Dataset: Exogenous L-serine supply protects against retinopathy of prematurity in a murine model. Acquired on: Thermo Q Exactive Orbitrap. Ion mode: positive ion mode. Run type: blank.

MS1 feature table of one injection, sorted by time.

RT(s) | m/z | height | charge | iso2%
641 | 382.8759 | 8.5e3 | - | -
641 | 124.1120 | 6.6e3 | - | -
641 | 343.1306 | 6.5e3 | - | -
641 | 122.0589 | 5.7e3 | - | -
643 | 308.0903 | 9.3e3 | - | -
643 | 286.0410 | 9.2e3 | - | -
644 | 242.9721 | 2.1e4 | - | -
644 | 164.9951 | 7.9e3 | - | -
644 | 429.1474 | 5.8e3 | - | -
646 | 70.0657 | 4.6e4 | - | -
646 | 204.0432 | 6.9e3 | - | -
646 | 103.0869 | 6.1e3 | - | -
647 | 198.1232 | 3.3e4 | - | -
647 | 144.9273 | 3.1e4 | - | -
647 | 75.0762 | 2.0e4 | - | -
647 | 251.0313 | 1.2e4 | - | -
647 | 231.0654 | 8.9e3 | - | -
647 | 202.9210 | 5.6e3 | - | -
647 | 121.0811 | 5.6e3 | - | -
648 | 291.0674 | 1.2e4 | - | -
648 | 78.3366 | 6.5e3 | - | -
650 | 229.0677 | 2.7e4 | - | -
651 | 150.1122 | 5.7e3 | - | -
652 | 170.0921 | 2.4e4 | - | -
652 | 171.0648 | 6.0e3 | - | -
654 | 205.0678 | 4.7e4 | - | -
654 | 210.8983 | 6.8e3 | - | -
654 | 299.2573 | 6.6e3 | - | -
654 | 235.1686 | 5.7e3 | - | -
654 | 160.9010 | 5.7e3 | - | -
655 | 157.1333 | 2.7e4 | - | -
655 | 174.1597 | 2.3e4 | - | -
655 | 151.0291 | 1.2e4 | - | -
655 | 356.2900 | 6.6e3 | - | -
655 | 447.3461 | 6.0e3 | - | -
655 | 101.0349 | 5.7e3 | - | -
657 | 166.0529 | 1.0e4 | - | -
657 | 116.0820 | 6.8e3 | - | -
657 | 164.0914 | 6.7e3 | - | -
658 | 147.0219 | 1.4e4 | - | -
658 | 96.9955 | 6.3e3 | - | -
661 | 105.9536 | 4.4e4 | - | -
661 | 110.0602 | 7.4e3 | - | -
661 | 264.9540 | 7.1e3 | - | -
661 | 82.0143 | 6.9e3 | - | -
661 | 100.0509 | 5.9e3 | - | -
661 | 145.0969 | 5.7e3 | - | -
662 | 139.0265 | 8.3e3 | - | -
662 | 175.1437 | 6.9e3 | - | -
662 | 316.2839 | 6.6e3 | - | -
662 | 152.1067 | 6.1e3 | - | -
663 | 270.3148 | 6.4e3 | - | -
663 | 314.2682 | 5.6e3 | - | -
665 | 78.9562 | 1.1e4 | - | -
665 | 274.1866 | 1.1e4 | - | -
665 | 145.1333 | 8.7e3 | - | -
665 | 300.8843 | 7.4e3 | - | -
665 | 140.0105 | 6.9e3 | - | -
666 | 103.0869 | 6.3e3 | - | -
666 | 175.1074 | 5.9e3 | - | -
666 | 111.0806 | 5.9e3 | - | -
666 | 273.0601 | 5.6e3 | - | -
668 | 257.1853 | 3.3e4 | - | -
668 | 299.9635 | 8.0e3 | - | -
668 | 532.4385 | 7.0e3 | - | -
668 | 252.9965 | 6.2e3 | - | -
669 | 93.0452 | 7.3e3 | - | -
669 | 174.0383 | 6.0e3 | - | -
669 | 184.1077 | 5.8e3 | - | -
669 | 160.0965 | 5.7e3 | - | -
670 | 146.9486 | 1.1e4 | - | -
670 | 122.1061 | 9.7e3 | - | -
670 | 138.0660 | 6.1e3 | - | -
670 | 140.0340 | 6.0e3 | - | -
670 | 219.0970 | 5.9e3 | - | -
672 | 192.0238 | 8.7e3 | - | -
672 | 142.0500 | 5.8e3 | - | -
673 | 84.0449 | 4.7e4 | - | -
673 | 297.0215 | 3.1e4 | - | -
673 | 89.0553 | 1.1e4 | - | -
674 | 154.0739 | 4.6e4 | - | -
674 | 254.9746 | 2.0e4 | - | -
674 | 136.0635 | 1.1e4 | - | -
674 | 87.0558 | 8.0e3 | - | -
674 | 196.9539 | 7.7e3 | - | -
674 | 78.3367 | 6.3e3 | - | -
676 | 106.0528 | 7.4e3 | - | -
676 | 195.0024 | 6.9e3 | - | -
677 | 84.4244 | 6.7e3 | - | -
679 | 120.1020 | 2.0e4 | - | -
680 | 139.0551 | 2.2e4 | - | -
680 | 178.0083 | 1.3e4 | - | -
680 | 137.9836 | 9.0e3 | - | -
680 | 345.0969 | 5.9e3 | - | -
681 | 199.9901 | 5.9e3 | - | -
681 | 243.2062 | 5.6e3 | - | -
683 | 194.1171 | 2.6e4 | - | -
683 | 229.0676 | 1.4e4 | - | -
683 | 126.0219 | 1.1e4 | - | -
683 | 378.1864 | 8.9e3 | - | -
